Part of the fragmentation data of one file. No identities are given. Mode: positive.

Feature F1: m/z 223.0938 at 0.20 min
83.086 Th / 7
84.960 Th / 14
121.101 Th / 7
125.021 Th / 7
140.872 Th / 6
141.128 Th / 7
171.920 Th / 7
205.084 Th / 7
223.094 Th / 100

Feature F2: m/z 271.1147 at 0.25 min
51.908 Th / 21
57.071 Th / 41
84.961 Th / 22
102.015 Th / 25
105.055 Th / 23
123.042 Th / 55
128.926 Th / 22
145.940 Th / 26
176.788 Th / 22
183.960 Th / 28
186.222 Th / 40
197.079 Th / 53
206.253 Th / 25
243.055 Th / 42
271.116 Th / 100

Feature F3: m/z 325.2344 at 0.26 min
64.978 Th / 13
117.843 Th / 7
123.042 Th / 8
201.929 Th / 6
202.214 Th / 6
325.235 Th / 100

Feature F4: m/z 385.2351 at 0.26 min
51.895 Th / 5
52.917 Th / 4
102.092 Th / 6
123.042 Th / 14
196.041 Th / 7
254.914 Th / 6
340.943 Th / 6
385.235 Th / 100

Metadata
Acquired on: Q Exactive
Preparation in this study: Chemical standards in plate wells, analysed by LC-MS/MS on a Q Exactive.
Material: chemical standards (plate 2)
Run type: standard
Method: Q Exactive, re-run after instrument repair
Project: MSMS-Chooser - GNPS00002 CORRECT
